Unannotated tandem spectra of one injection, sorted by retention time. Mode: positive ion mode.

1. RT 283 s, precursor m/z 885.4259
Big peaks (30-100%): 267.1677, 619.2635 | Mid-size peaks (5-30%): 217.0485, 268.1765, 293.1467, 325.1019, 353.0982, 354.0978, 620.2634, 885.4262

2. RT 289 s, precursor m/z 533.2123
Big peaks (30-100%): 142.9407 | Mid-size peaks (5-30%): 149.1371, 162.0616, 227.1745, 241.1978, 273.1779, 397.2229, 403.2049, 411.2416, 531.3297

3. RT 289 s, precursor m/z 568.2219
Big peaks (30-100%): 429.2278, 447.2401, 527.1949 | Mid-size peaks (5-30%): 182.0849, 411.2135, 446.2369, 448.2435, 465.2522, 545.2078, 565.3592

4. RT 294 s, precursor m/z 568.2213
Big peaks (30-100%): 355.2639, 429.2317, 447.2404, 465.2526, 527.1957, 528.2043, 545.2081 | Mid-size peaks (5-30%): 180.1029, 412.2206, 448.2449

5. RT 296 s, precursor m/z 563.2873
Big peaks (30-100%): 181.1295, 225.1582, 253.1556, 263.1368 | Mid-size peaks (5-30%): 120.0849, 209.1302, 226.1625, 273.1647, 355.2643, 561.3356

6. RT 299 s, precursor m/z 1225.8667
Big peaks (30-100%): 817.5793, 818.5831 | Mid-size peaks (5-30%): 355.2613, 373.2712, 374.2752, 391.2813, 392.2857, 409.2920, 819.5862 | Small peaks (0-5%): 410.2961

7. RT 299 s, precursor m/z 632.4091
Big peaks (30-100%): 355.2627, 373.2713, 431.2762, 632.4106 | Mid-size peaks (5-30%): 337.2533, 356.2624, 374.2759, 391.2839, 432.2831, 465.2488

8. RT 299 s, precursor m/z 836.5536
Big peaks (30-100%): 426.3183, 431.2743 | Mid-size peaks (5-30%): 355.2615, 373.2718, 374.2755, 391.2819, 427.3234, 432.2782, 632.4109, 632.9113

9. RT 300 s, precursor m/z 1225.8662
Big peaks (30-100%): 373.2712, 391.2825, 817.5806, 818.5828 | Mid-size peaks (5-30%): 355.2602, 374.2747, 392.2834, 409.2947, 799.5699, 819.5876

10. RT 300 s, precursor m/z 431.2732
Big peaks (30-100%): 431.2735 | Mid-size peaks (5-30%): 107.0894, 133.1044, 135.1165, 147.1194, 159.1184, 161.1317, 213.1643, 254.2008, 355.2596

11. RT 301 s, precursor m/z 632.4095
Big peaks (30-100%): 355.2619, 373.2740, 431.2731 | Mid-size peaks (5-30%): 159.1177, 356.2650, 374.2753, 391.2867, 432.2838, 465.2459, 632.4034

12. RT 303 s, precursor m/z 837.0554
Big peaks (30-100%): 431.2737 | Mid-size peaks (5-30%): 355.2600, 373.2718, 374.2767, 391.2828, 426.3180, 432.2784, 632.4097 | Small peaks (0-5%): 427.3216, 632.9125

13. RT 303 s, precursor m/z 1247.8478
Big peaks (30-100%): 431.2737 | Mid-size peaks (5-30%): 373.2688, 432.2777, 839.5610, 840.5652 | Small peaks (0-5%): 426.3182, 433.2813, 449.2863, 841.5663

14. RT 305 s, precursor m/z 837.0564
Big peaks (30-100%): 431.2746 | Mid-size peaks (5-30%): 355.2614, 373.2717, 391.2815, 426.3193, 429.2608, 432.2759 | Small peaks (0-5%): 374.2761, 427.3259, 433.2847

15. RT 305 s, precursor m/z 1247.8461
Big peaks (30-100%): 431.2734 | Mid-size peaks (5-30%): 432.2757, 839.5485, 840.5582 | Small peaks (0-5%): 303.1692, 355.2188, 426.3283, 429.2591, 583.2910, 663.2212

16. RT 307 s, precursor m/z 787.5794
Big peaks (30-100%): 361.2837, 379.2946 | Mid-size peaks (5-30%): 290.2135, 344.2582, 362.2867, 380.2948, 401.2735 | Small peaks (0-5%): 177.0635, 411.2657, 465.2448

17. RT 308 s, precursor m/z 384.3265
Big peaks (30-100%): 348.2886, 349.2932 | Mid-size peaks (5-30%): 93.0751, 98.0657, 105.0744, 107.0910, 121.1064, 149.1349, 231.2080, 365.3162

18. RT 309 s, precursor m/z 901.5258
Big peaks (30-100%): 491.3101, 492.3138, 901.5362 | Mid-size peaks (5-30%): 373.2697, 374.2621, 379.2917, 391.2791, 431.2768, 493.3177, 855.5280

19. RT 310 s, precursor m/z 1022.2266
Big peaks (30-100%): 373.2721, 391.2826, 817.5808, 818.5854 | Mid-size peaks (5-30%): 355.2605, 374.2770, 392.2858, 819.5878 | Small peaks (0-5%): 393.2895, 820.5883

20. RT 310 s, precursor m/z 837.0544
Big peaks (30-100%): 431.2742 | Mid-size peaks (5-30%): 373.2718, 391.2818, 426.3189, 432.2777, 632.4112, 632.9140, 633.4135 | Small peaks (0-5%): 427.3226, 449.2855

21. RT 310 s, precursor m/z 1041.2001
Big peaks (30-100%): 391.2827, 632.4103, 632.9105, 633.4141, 836.5561, 837.0571, 837.5671 | Mid-size peaks (5-30%): 373.2717, 633.9162, 838.0648

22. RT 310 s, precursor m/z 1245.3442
Big peaks (30-100%): 426.3188, 836.5561, 837.0604, 837.5610, 839.5624, 840.5663 | Mid-size peaks (5-30%): 427.3215, 431.2746, 632.4092, 817.5835

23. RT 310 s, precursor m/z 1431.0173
Big peaks (30-100%): 817.5824, 818.5846 | Mid-size peaks (5-30%): 373.2704, 391.2821, 819.5851 | Small peaks (0-5%): 392.2863, 820.5929, 1225.8611

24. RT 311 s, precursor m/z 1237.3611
Big peaks (30-100%): 373.2707, 391.2850, 426.3175, 431.2735, 817.5858, 818.5851, 839.5643, 840.5618 | Mid-size peaks (5-30%): 392.2840, 819.5898

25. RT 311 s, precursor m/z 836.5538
Big peaks (30-100%): 431.2749 | Mid-size peaks (5-30%): 373.2721, 391.2822, 426.3192, 432.2785, 632.4125, 632.9141 | Small peaks (0-5%): 355.2631, 427.3232, 633.4134

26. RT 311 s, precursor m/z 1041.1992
Big peaks (30-100%): 373.2738, 391.2844, 618.2360, 632.4102, 632.9045, 836.5521, 837.0589, 837.5575 | Mid-size peaks (5-30%): 355.2575, 633.4169

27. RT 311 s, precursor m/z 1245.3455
Big peaks (30-100%): 426.3187, 431.2740, 839.5617, 840.5675 | Mid-size peaks (5-30%): 427.3203, 429.2579, 817.5779, 818.5841, 836.5549, 837.0723

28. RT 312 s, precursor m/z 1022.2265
Big peaks (30-100%): 373.2724, 391.2827, 392.2872, 817.5816 | Mid-size peaks (5-30%): 355.2594, 374.2767, 613.2812, 618.2344, 818.5855, 819.5903

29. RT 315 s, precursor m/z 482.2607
Big peaks (30-100%): 158.0993, 176.1087, 188.1452, 289.1924 | Mid-size peaks (5-30%): 86.1026, 132.0835, 160.0787, 169.1367, 177.1130, 245.1655

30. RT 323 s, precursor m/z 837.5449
Big peaks (30-100%): 429.2585, 431.2747 | Mid-size peaks (5-30%): 355.2632, 373.2746, 374.2747, 426.3181, 430.2639, 432.2805, 449.2862 | Small peaks (0-5%): 356.2652

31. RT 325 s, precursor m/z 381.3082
Big peaks (30-100%): 133.1050, 135.0832, 147.0849, 149.0989, 151.0773, 163.0771, 175.1146, 191.1107, 275.2024, 346.2702

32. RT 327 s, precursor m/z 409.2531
Big peaks (30-100%): 362.3052, 409.2520 | Mid-size peaks (5-30%): 93.0749, 107.0888, 128.0768, 133.1051, 135.1211, 147.1224, 149.1355, 363.3095

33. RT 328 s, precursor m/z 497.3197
Big peaks (30-100%): 497.3247 | Mid-size peaks (5-30%): 133.1037, 159.1166, 163.1132, 175.1145, 210.0932, 275.2003, 335.1900, 337.2495, 413.2704

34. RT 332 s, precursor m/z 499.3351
Big peaks (30-100%): 499.3375 | Mid-size peaks (5-30%): 126.0224, 133.1046, 209.1194, 255.1697, 497.3235 | Small peaks (0-5%): 229.1579, 256.1751, 333.2368, 462.2659

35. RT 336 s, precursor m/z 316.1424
Big peaks (30-100%): 180.1034 | Mid-size peaks (5-30%): 95.0907, 138.0930, 147.1181, 181.1061, 204.0332, 224.0601, 240.0535, 242.0716, 258.0650

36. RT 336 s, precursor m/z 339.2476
Big peaks (30-100%): 180.1032 | Mid-size peaks (5-30%): 124.0789, 138.0936, 181.1071, 206.0504, 222.0433, 224.0597, 240.0577, 242.0694, 258.0649

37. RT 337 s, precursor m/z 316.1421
Big peaks (30-100%): 180.1030, 242.0700 | Mid-size peaks (5-30%): 95.0899, 109.1051, 133.1035, 161.1356, 181.1071, 224.0582, 240.0544, 258.0667

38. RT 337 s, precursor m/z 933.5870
Big peaks (30-100%): 617.3289, 618.3341 | Mid-size peaks (5-30%): 313.1513, 315.1656, 325.1489, 615.3156, 619.3373 | Small peaks (0-5%): 314.1558, 616.3160, 620.3234

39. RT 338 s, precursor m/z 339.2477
Big peaks (30-100%): 180.1031, 242.0703 | Mid-size peaks (5-30%): 120.0850, 121.0907, 181.1048, 206.0508, 214.0747, 224.0586, 240.0551, 258.0650

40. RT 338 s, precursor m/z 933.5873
Big peaks (30-100%): 615.3137, 617.3302, 618.3338, 619.3436 | Mid-size peaks (5-30%): 180.1021, 313.1575, 325.1541, 327.1670, 616.3179, 620.3494

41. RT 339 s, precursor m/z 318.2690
Big peaks (30-100%): 180.1026, 240.0550, 242.0703 | Mid-size peaks (5-30%): 120.0846, 121.0912, 138.0925, 181.1066, 206.0499, 224.0594, 258.0634

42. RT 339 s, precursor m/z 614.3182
Big peaks (30-100%): 180.1038, 303.1701, 313.1511, 325.1517 | Mid-size peaks (5-30%): 202.0856, 304.1737, 314.1553, 315.1678, 326.1523, 327.1662

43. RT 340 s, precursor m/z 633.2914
Big peaks (30-100%): 180.1037, 347.1293, 365.1361, 367.1529, 510.2306, 536.2347 | Mid-size peaks (5-30%): 303.1689, 349.1369, 454.2014, 508.2215

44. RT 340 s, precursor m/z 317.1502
Big peaks (30-100%): 180.1032, 240.0547 | Mid-size peaks (5-30%): 121.0910, 124.0802, 181.1068, 206.0499, 214.0743, 224.0621, 242.0705, 258.0627

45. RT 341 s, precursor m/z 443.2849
Big peaks (30-100%): 443.2859 | Mid-size peaks (5-30%): 133.1079, 147.1236, 161.1379, 173.1409, 177.1296, 180.1014, 429.2346, 432.2481, 441.2800

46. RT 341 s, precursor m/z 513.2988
Big peaks (30-100%): 180.1034 | Mid-size peaks (5-30%): 181.1082, 303.1642, 305.1894, 347.1262, 365.1363, 367.1548, 465.2466, 510.2688, 511.2561

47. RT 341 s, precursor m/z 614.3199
Big peaks (30-100%): 180.1049, 313.1506, 325.1512, 462.2633 | Mid-size peaks (5-30%): 162.0555, 202.0834, 208.0613, 315.1674, 480.2710, 498.2896

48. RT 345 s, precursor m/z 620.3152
Big peaks (30-100%): 230.0411, 620.3152 | Mid-size peaks (5-30%): 202.0857, 231.0452, 313.1503, 315.1702, 325.1514, 502.2554, 520.2667, 539.9995

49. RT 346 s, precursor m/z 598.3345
Big peaks (30-100%): 162.0567, 180.1030, 190.0508, 208.0608 | Mid-size peaks (5-30%): 163.0605, 209.0653, 303.1671, 337.2509, 355.2611, 462.2669

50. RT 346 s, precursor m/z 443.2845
Big peaks (30-100%): 443.2862 | Mid-size peaks (5-30%): 153.1009, 215.1788, 235.1034 | Small peaks (0-5%): 131.0884, 159.1197, 337.2092, 348.9232, 353.2004, 431.2498

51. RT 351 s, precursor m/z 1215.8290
Big peaks (30-100%): 823.5373, 824.5417 | Mid-size peaks (5-30%): 295.2166, 415.2837, 435.1711, 821.5191, 822.5092, 825.5555, 826.5284, 1215.8284

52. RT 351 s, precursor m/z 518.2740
Big peaks (30-100%): 413.2333, 431.2455, 449.2579, 467.2639 | Mid-size peaks (5-30%): 395.2268, 414.2360, 432.2462, 450.2578, 468.2649, 495.2564

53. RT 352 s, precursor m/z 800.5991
Big peaks (30-100%): 391.2825, 413.2646 | Mid-size peaks (5-30%): 355.2625, 373.2718, 374.2771, 392.2865, 414.2666 | Small peaks (0-5%): 309.2557, 409.2560, 431.2757

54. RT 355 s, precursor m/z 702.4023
Big peaks (30-100%): 333.1794 | Mid-size peaks (5-30%): 287.1727, 334.1827, 446.2585, 474.2562 | Small peaks (0-5%): 116.0749, 229.1553, 361.1759, 475.2659, 587.3413

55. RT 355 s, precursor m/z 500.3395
Big peaks (30-100%): 497.3271, 500.3366 | Mid-size peaks (5-30%): 135.1209, 142.9387, 169.1008, 173.1320, 188.0643, 279.2460, 413.2530, 498.3186

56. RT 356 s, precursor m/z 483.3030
Big peaks (30-100%): 228.0451, 483.3025 | Mid-size peaks (5-30%): 116.0742, 203.0551, 209.1147, 256.0420, 274.0549, 333.2378, 335.1928, 337.2035

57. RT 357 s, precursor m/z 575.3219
Big peaks (30-100%): 271.1792, 299.1746 | Mid-size peaks (5-30%): 124.1171, 158.0977, 172.1177, 206.0999, 229.1546, 272.1822, 300.1774, 319.1807

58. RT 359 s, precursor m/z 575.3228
Big peaks (30-100%): 271.1799, 299.1732, 319.1823 | Mid-size peaks (5-30%): 116.0744, 158.1003, 172.1230, 272.1805, 300.1792, 347.1779, 412.2569

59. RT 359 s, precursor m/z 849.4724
Big peaks (30-100%): 437.1910 | Mid-size peaks (5-30%): 208.0569, 287.1755, 438.1954, 439.1984, 480.2481, 481.2506, 807.9926 | Small peaks (0-5%): 415.2096, 620.3125

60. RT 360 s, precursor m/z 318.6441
Big peaks (30-100%): 282.0283 | Mid-size peaks (5-30%): 145.1002, 228.0550, 238.0392, 245.1549, 246.0033, 256.0486, 264.0149, 283.0307, 300.0362

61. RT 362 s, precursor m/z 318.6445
Big peaks (30-100%): 282.0273 | Mid-size peaks (5-30%): 107.0902, 202.0187, 238.0418, 240.0233, 246.0071, 256.0485, 264.0162, 283.0329, 300.0379

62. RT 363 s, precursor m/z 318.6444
Big peaks (30-100%): 256.0483, 282.0280 | Mid-size peaks (5-30%): 210.0431, 228.0539, 238.0379, 246.0075, 254.0307, 264.0152, 283.0317, 300.0383

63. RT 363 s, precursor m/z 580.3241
Big peaks (30-100%): 146.0629, 162.0567, 174.0571, 192.0669, 355.2621 | Mid-size peaks (5-30%): 147.0649, 190.0505, 193.0701, 208.0593, 356.2676

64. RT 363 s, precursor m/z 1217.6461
Big peaks (30-100%): 620.3187, 621.3185 | Mid-size peaks (5-30%): 208.0623, 598.3313, 599.3444, 622.3239 | Small peaks (0-5%): 209.0651, 355.2679, 580.3339, 623.3280

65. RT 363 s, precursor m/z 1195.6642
Big peaks (30-100%): 208.0611 | Mid-size peaks (5-30%): 209.0644, 355.2585, 580.3273, 581.3243, 598.3363, 620.3196 | Small peaks (0-5%): 162.0588, 562.3222, 599.3459

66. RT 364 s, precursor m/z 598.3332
Big peaks (30-100%): 162.0569, 190.0508, 208.0612, 355.2619 | Mid-size peaks (5-30%): 163.0611, 180.1041, 191.0526, 209.0636, 245.1562, 356.2670

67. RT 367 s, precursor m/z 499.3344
Big peaks (30-100%): 499.3365 | Mid-size peaks (5-30%): 137.1294, 177.1282, 195.0036, 208.0693, 227.1775, 353.2003, 399.2521, 462.2507, 497.3227

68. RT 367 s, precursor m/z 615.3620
Big peaks (30-100%): 162.0575, 190.0517, 208.0603 | Mid-size peaks (5-30%): 147.1217, 148.0017, 209.0685, 355.2621, 356.2708, 462.2647, 502.2579

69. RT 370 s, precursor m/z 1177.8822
Big peaks (30-100%): 357.2766, 375.2870, 785.5907, 786.5942 | Mid-size peaks (5-30%): 358.2802, 376.2908, 393.2981, 767.5801, 768.5824, 787.5966

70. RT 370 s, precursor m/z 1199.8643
Big peaks (30-100%): 415.2792, 807.5724, 808.5758 | Mid-size peaks (5-30%): 416.2828, 433.2901, 809.5790 | Small peaks (0-5%): 417.2863, 434.2946, 608.4177, 608.9202

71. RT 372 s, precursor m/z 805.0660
Big peaks (30-100%): 357.2769, 415.2800 | Mid-size peaks (5-30%): 358.2809, 375.2876, 410.3251, 416.2838, 433.2907, 608.4191, 608.9210, 609.4228

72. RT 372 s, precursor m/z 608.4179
Big peaks (30-100%): 357.2770 | Mid-size peaks (5-30%): 339.2659, 358.2809, 449.2556, 467.2677, 608.4177 | Small peaks (0-5%): 195.1394, 359.2826, 412.2728, 431.2440

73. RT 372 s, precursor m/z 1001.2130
Big peaks (30-100%): 608.4164, 608.9196, 609.4202 | Mid-size peaks (5-30%): 357.2740, 609.9243, 610.4180, 804.5662, 805.0663, 805.5699, 806.0724

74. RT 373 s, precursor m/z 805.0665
Big peaks (30-100%): 415.2803 | Mid-size peaks (5-30%): 357.2773, 358.2808, 375.2883, 410.3237, 416.2836, 433.2905, 608.4195, 608.9218, 609.4232

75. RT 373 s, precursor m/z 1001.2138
Big peaks (30-100%): 608.4204, 608.9216, 609.4238 | Mid-size peaks (5-30%): 357.2750, 609.9310, 610.4249, 804.5722, 805.0704, 805.5720, 823.5433

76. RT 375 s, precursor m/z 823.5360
Big peaks (30-100%): 357.2799, 413.2643, 430.2432, 435.2410, 447.2434, 821.5195, 823.5319 | Mid-size peaks (5-30%): 415.2792, 431.2569, 467.2604

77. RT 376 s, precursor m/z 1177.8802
Big peaks (30-100%): 357.2765, 375.2872, 785.5901, 786.5938 | Mid-size peaks (5-30%): 358.2802, 376.2907, 393.2585, 767.5786, 783.5754, 787.5936

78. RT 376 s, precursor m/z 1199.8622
Big peaks (30-100%): 413.2631, 415.2792, 807.5716 | Mid-size peaks (5-30%): 414.2668, 416.2833, 433.2911, 805.5553, 808.5771, 809.5775 | Small peaks (0-5%): 417.2851

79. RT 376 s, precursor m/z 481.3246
Big peaks (30-100%): 184.0770, 435.2452, 437.2621, 481.3266 | Mid-size peaks (5-30%): 125.0002, 306.2783, 307.2773, 337.2664, 432.2467, 438.2626

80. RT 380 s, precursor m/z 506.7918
Big peaks (30-100%): 266.0309, 355.2619, 357.2767, 358.2803, 415.2815 | Mid-size peaks (5-30%): 177.0611, 221.1520, 248.0253, 416.2807, 449.2647

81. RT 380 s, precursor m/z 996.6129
Big peaks (30-100%): 604.3251, 605.3278 | Mid-size peaks (5-30%): 192.0654, 582.3406, 601.3565, 602.3557, 606.3322 | Small peaks (0-5%): 193.0675, 356.2652, 583.3467

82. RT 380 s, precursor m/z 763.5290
Big peaks (30-100%): 393.2598, 394.2610 | Mid-size peaks (5-30%): 391.2445 | Small peaks (0-5%): 369.2005, 369.2645, 392.2524, 395.2477

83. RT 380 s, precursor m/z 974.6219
Big peaks (30-100%): 192.0656 | Mid-size peaks (5-30%): 193.0689, 355.2626, 543.3577, 544.3591, 561.3618, 579.3746, 582.3474, 604.3248, 605.3354

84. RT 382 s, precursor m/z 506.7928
Big peaks (30-100%): 266.0316, 321.2580, 339.2636, 355.2630, 357.2756, 358.2825, 470.3596, 471.3677 | Mid-size peaks (5-30%): 132.1035, 447.2550

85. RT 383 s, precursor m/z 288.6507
Big peaks (30-100%): 184.0749 | Mid-size peaks (5-30%): 104.1079, 125.0038, 214.9408, 216.9622, 237.9918, 240.0949, 242.0068, 252.9522, 256.0012

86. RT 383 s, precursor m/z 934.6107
Big peaks (30-100%): 542.3184 | Mid-size peaks (5-30%): 104.1105, 483.2462, 543.3223, 544.3218 | Small peaks (0-5%): 484.2507, 520.3364

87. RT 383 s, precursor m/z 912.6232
Big peaks (30-100%): 520.3367, 542.3187 | Mid-size peaks (5-30%): 104.1114, 184.0755, 483.2442, 521.3412, 522.3439, 543.3237 | Small peaks (0-5%): 502.3274

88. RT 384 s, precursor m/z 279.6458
Big peaks (30-100%): 104.1109, 184.0739 | Mid-size peaks (5-30%): 112.9942, 125.0028, 131.0041, 190.9647, 198.9702, 210.9679, 216.9791, 228.9784

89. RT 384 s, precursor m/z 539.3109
Big peaks (30-100%): 104.1108, 483.2464 | Mid-size peaks (5-30%): 146.9840, 337.2765, 484.2432 | Small peaks (0-5%): 86.1022, 184.0754, 283.1812, 326.2518, 502.3269

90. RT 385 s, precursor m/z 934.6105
Big peaks (30-100%): 104.1115, 542.3205 | Mid-size peaks (5-30%): 483.2430, 484.2459, 520.3284, 543.3180, 544.3374 | Small peaks (0-5%): 86.1004, 142.1273, 517.3438

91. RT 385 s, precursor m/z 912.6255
Big peaks (30-100%): 520.3389, 521.3386 | Mid-size peaks (5-30%): 104.1101, 184.0744, 522.3382, 542.3185 | Small peaks (0-5%): 391.2439, 437.1859, 484.2567, 521.2726

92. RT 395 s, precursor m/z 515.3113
Big peaks (30-100%): 104.1117, 459.2463 | Mid-size peaks (5-30%): 86.1041, 146.9844, 313.2726, 460.2490 | Small peaks (0-5%): 184.0783, 449.2596, 478.3246, 513.3159

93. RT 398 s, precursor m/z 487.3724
Big peaks (30-100%): 185.1338, 487.3711 | Mid-size peaks (5-30%): 104.1087, 125.1042, 223.1459, 241.0772, 359.1448, 437.3433, 455.3550, 484.3081

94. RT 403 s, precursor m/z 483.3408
Big peaks (30-100%): 483.3414 | Mid-size peaks (5-30%): 104.1115, 142.0717, 184.0752, 309.2961, 313.2735, 333.2387, 437.2588 | Small peaks (0-5%): 295.1395, 353.1984

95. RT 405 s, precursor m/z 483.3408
Big peaks (30-100%): 483.3412 | Mid-size peaks (5-30%): 104.1112, 184.0676, 333.2393, 437.2585 | Small peaks (0-5%): 123.0445, 148.0061, 177.1614, 228.1053, 313.2691

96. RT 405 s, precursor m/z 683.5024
Big peaks (30-100%): 683.5065 | Small peaks (0-5%): 104.1148, 221.1543, 223.0966, 279.2279, 281.2380, 349.2337, 353.2607, 393.2615, 485.2592

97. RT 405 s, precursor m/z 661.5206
Big peaks (30-100%): 279.2318 | Mid-size peaks (5-30%): 123.1198, 124.1224, 137.1349, 261.2189, 262.2207, 280.2355, 297.2423, 311.2509, 329.2726

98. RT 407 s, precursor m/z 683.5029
Big peaks (30-100%): 683.5059 | Mid-size peaks (5-30%): 353.1948, 393.2601 | Small peaks (0-5%): 146.9888, 196.1328, 279.2297, 280.2407, 297.2368, 335.1848, 357.2769

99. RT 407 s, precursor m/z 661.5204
Big peaks (30-100%): 279.2311 | Mid-size peaks (5-30%): 95.0903, 109.1049, 119.0904, 139.1120, 261.2187, 280.2341, 297.2413, 329.2612, 542.2463

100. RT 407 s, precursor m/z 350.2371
Big peaks (30-100%): 123.0467 | Mid-size peaks (5-30%): 91.0630, 95.0881, 131.0940, 135.1192, 137.0712, 173.1334, 271.1241, 333.2380, 334.2514

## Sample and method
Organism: Mus musculus
Mass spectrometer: maXis 4G
Study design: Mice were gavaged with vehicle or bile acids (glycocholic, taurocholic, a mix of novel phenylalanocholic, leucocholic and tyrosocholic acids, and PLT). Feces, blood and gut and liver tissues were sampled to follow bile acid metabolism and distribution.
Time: time point 2
Treatment: taurocholic acid gavage
Extract: methanol-water (7:3)
Material: feces
Project: Bile acids gavage experiment
